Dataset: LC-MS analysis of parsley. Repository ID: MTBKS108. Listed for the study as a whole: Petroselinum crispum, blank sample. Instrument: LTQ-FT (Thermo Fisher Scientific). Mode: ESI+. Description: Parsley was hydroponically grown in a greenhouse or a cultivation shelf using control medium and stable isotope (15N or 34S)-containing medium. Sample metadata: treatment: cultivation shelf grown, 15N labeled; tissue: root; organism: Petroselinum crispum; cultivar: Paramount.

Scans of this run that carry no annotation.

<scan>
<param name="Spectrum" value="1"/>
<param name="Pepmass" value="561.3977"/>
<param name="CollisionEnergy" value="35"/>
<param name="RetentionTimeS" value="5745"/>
<peak_list>
<Peak mz="237.258" intensity="202"/>
<Peak mz="321.336" intensity="189"/>
<Peak mz="331.259" intensity="336"/>
<Peak mz="389.397" intensity="661"/>
<Peak mz="447.425" intensity="466"/>
<Peak mz="472.952" intensity="153"/>
<Peak mz="499.314" intensity="162"/>
<Peak mz="503.464" intensity="322"/>
<Peak mz="515.283" intensity="227"/>
<Peak mz="517.438" intensity="171"/>
<Peak mz="529.281" intensity="765"/>
<Peak mz="530.353" intensity="343"/>
<Peak mz="542.661" intensity="359"/>
<Peak mz="543.469" intensity="1000"/>
</peak_list>
</scan>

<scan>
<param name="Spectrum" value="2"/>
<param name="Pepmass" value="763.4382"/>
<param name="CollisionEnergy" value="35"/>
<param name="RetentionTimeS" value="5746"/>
<peak_list>
<Peak mz="393.418" intensity="42"/>
<Peak mz="410.274" intensity="81"/>
<Peak mz="411.321" intensity="1000"/>
<Peak mz="589.523" intensity="43"/>
<Peak mz="611.535" intensity="83"/>
<Peak mz="719.573" intensity="48"/>
<Peak mz="744.534" intensity="90"/>
<Peak mz="745.637" intensity="216"/>
</peak_list>
</scan>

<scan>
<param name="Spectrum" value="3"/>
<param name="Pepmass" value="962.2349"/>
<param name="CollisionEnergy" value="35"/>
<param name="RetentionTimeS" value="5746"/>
<peak_list>
<Peak mz="585.527" intensity="252"/>
<Peak mz="719.250" intensity="197"/>
<Peak mz="723.850" intensity="214"/>
<Peak mz="749.935" intensity="255"/>
<Peak mz="756.010" intensity="221"/>
<Peak mz="813.993" intensity="273"/>
<Peak mz="847.792" intensity="214"/>
<Peak mz="858.604" intensity="219"/>
<Peak mz="859.857" intensity="206"/>
<Peak mz="881.621" intensity="247"/>
<Peak mz="901.918" intensity="396"/>
<Peak mz="925.654" intensity="417"/>
<Peak mz="943.393" intensity="476"/>
<Peak mz="944.008" intensity="1000"/>
</peak_list>
</scan>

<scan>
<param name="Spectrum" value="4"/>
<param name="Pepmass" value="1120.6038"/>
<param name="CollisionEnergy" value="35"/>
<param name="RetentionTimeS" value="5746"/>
<peak_list>
<Peak mz="467.042" intensity="356"/>
<Peak mz="572.446" intensity="357"/>
<Peak mz="677.655" intensity="610"/>
<Peak mz="771.405" intensity="516"/>
<Peak mz="788.685" intensity="341"/>
<Peak mz="901.810" intensity="766"/>
<Peak mz="929.846" intensity="477"/>
<Peak mz="936.604" intensity="367"/>
<Peak mz="949.502" intensity="521"/>
<Peak mz="963.656" intensity="892"/>
<Peak mz="1029.391" intensity="472"/>
<Peak mz="1074.842" intensity="388"/>
<Peak mz="1101.798" intensity="1000"/>
<Peak mz="1102.502" intensity="549"/>
</peak_list>
</scan>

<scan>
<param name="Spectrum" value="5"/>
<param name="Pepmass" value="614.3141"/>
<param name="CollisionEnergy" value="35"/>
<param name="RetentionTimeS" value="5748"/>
<peak_list>
<Peak mz="367.047" intensity="199"/>
<Peak mz="454.061" intensity="152"/>
<Peak mz="533.429" intensity="184"/>
<Peak mz="539.461" intensity="192"/>
<Peak mz="549.744" intensity="157"/>
<Peak mz="550.565" intensity="411"/>
<Peak mz="551.562" intensity="181"/>
<Peak mz="553.373" intensity="630"/>
<Peak mz="567.668" intensity="406"/>
<Peak mz="568.715" intensity="247"/>
<Peak mz="585.452" intensity="202"/>
<Peak mz="595.483" intensity="1000"/>
<Peak mz="596.627" intensity="485"/>
<Peak mz="597.520" intensity="330"/>
</peak_list>
</scan>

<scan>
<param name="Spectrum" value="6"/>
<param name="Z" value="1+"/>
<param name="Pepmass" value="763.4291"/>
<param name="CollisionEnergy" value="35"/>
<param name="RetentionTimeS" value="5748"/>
<peak_list>
<Peak mz="393.349" intensity="58"/>
<Peak mz="410.255" intensity="53"/>
<Peak mz="411.432" intensity="1000"/>
<Peak mz="593.392" intensity="79"/>
<Peak mz="611.401" intensity="144"/>
<Peak mz="615.574" intensity="40"/>
<Peak mz="703.161" intensity="44"/>
<Peak mz="719.560" intensity="56"/>
<Peak mz="735.112" intensity="43"/>
<Peak mz="744.623" intensity="53"/>
<Peak mz="745.616" intensity="315"/>
</peak_list>
</scan>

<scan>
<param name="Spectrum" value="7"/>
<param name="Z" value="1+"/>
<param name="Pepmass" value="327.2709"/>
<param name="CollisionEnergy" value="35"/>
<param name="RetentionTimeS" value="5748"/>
<peak_list>
<Peak mz="129.086" intensity="66"/>
<Peak mz="143.123" intensity="61"/>
<Peak mz="155.046" intensity="49"/>
<Peak mz="199.122" intensity="71"/>
<Peak mz="213.153" intensity="87"/>
<Peak mz="227.038" intensity="94"/>
<Peak mz="249.184" intensity="81"/>
<Peak mz="250.239" intensity="78"/>
<Peak mz="271.248" intensity="146"/>
<Peak mz="272.253" intensity="65"/>
<Peak mz="281.194" intensity="73"/>
<Peak mz="292.327" intensity="51"/>
<Peak mz="309.275" intensity="1000"/>
<Peak mz="310.247" intensity="924"/>
</peak_list>
</scan>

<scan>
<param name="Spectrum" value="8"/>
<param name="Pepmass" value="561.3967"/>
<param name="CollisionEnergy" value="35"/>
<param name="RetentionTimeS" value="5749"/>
<peak_list>
<Peak mz="303.303" intensity="186"/>
<Peak mz="321.388" intensity="159"/>
<Peak mz="331.143" intensity="272"/>
<Peak mz="389.382" intensity="361"/>
<Peak mz="403.354" intensity="188"/>
<Peak mz="447.539" intensity="273"/>
<Peak mz="473.175" intensity="208"/>
<Peak mz="501.579" intensity="218"/>
<Peak mz="503.593" intensity="255"/>
<Peak mz="515.474" intensity="279"/>
<Peak mz="525.527" intensity="176"/>
<Peak mz="529.245" intensity="552"/>
<Peak mz="542.571" intensity="393"/>
<Peak mz="543.437" intensity="1000"/>
</peak_list>
</scan>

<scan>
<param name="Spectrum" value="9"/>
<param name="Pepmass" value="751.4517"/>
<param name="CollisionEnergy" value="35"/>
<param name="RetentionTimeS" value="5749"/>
<peak_list>
<Peak mz="405.412" intensity="136"/>
<Peak mz="537.455" intensity="117"/>
<Peak mz="547.364" intensity="95"/>
<Peak mz="563.531" intensity="140"/>
<Peak mz="571.353" intensity="137"/>
<Peak mz="577.596" intensity="111"/>
<Peak mz="591.610" intensity="88"/>
<Peak mz="633.781" intensity="237"/>
<Peak mz="677.400" intensity="100"/>
<Peak mz="691.703" intensity="124"/>
<Peak mz="707.915" intensity="132"/>
<Peak mz="715.740" intensity="148"/>
<Peak mz="732.821" intensity="540"/>
<Peak mz="733.559" intensity="1000"/>
</peak_list>
</scan>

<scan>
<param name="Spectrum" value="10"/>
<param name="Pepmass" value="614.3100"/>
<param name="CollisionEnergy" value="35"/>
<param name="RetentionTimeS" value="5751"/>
<peak_list>
<Peak mz="311.119" intensity="210"/>
<Peak mz="469.495" intensity="171"/>
<Peak mz="475.148" intensity="172"/>
<Peak mz="550.464" intensity="541"/>
<Peak mz="551.317" intensity="317"/>
<Peak mz="553.390" intensity="324"/>
<Peak mz="555.529" intensity="185"/>
<Peak mz="567.546" intensity="407"/>
<Peak mz="568.608" intensity="372"/>
<Peak mz="577.221" intensity="186"/>
<Peak mz="582.832" intensity="173"/>
<Peak mz="595.529" intensity="1000"/>
<Peak mz="596.488" intensity="573"/>
<Peak mz="597.467" intensity="764"/>
</peak_list>
</scan>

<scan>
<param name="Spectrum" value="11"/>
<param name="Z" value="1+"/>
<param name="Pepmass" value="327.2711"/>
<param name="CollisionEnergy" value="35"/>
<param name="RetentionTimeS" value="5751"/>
<peak_list>
<Peak mz="111.015" intensity="61"/>
<Peak mz="129.054" intensity="93"/>
<Peak mz="143.067" intensity="54"/>
<Peak mz="199.051" intensity="53"/>
<Peak mz="213.192" intensity="84"/>
<Peak mz="227.218" intensity="55"/>
<Peak mz="228.207" intensity="51"/>
<Peak mz="249.192" intensity="110"/>
<Peak mz="250.241" intensity="53"/>
<Peak mz="271.130" intensity="195"/>
<Peak mz="272.252" intensity="81"/>
<Peak mz="299.304" intensity="46"/>
<Peak mz="309.253" intensity="1000"/>
<Peak mz="310.311" intensity="887"/>
</peak_list>
</scan>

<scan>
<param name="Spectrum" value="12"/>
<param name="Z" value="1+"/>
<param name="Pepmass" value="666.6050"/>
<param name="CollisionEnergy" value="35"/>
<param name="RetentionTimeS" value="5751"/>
<peak_list>
<Peak mz="494.430" intensity="135"/>
<Peak mz="500.528" intensity="112"/>
<Peak mz="538.205" intensity="149"/>
<Peak mz="565.869" intensity="151"/>
<Peak mz="567.784" intensity="108"/>
<Peak mz="600.621" intensity="121"/>
<Peak mz="606.544" intensity="205"/>
<Peak mz="610.095" intensity="125"/>
<Peak mz="610.888" intensity="134"/>
<Peak mz="617.860" intensity="147"/>
<Peak mz="620.561" intensity="157"/>
<Peak mz="634.135" intensity="143"/>
<Peak mz="648.527" intensity="1000"/>
<Peak mz="649.761" intensity="267"/>
</peak_list>
</scan>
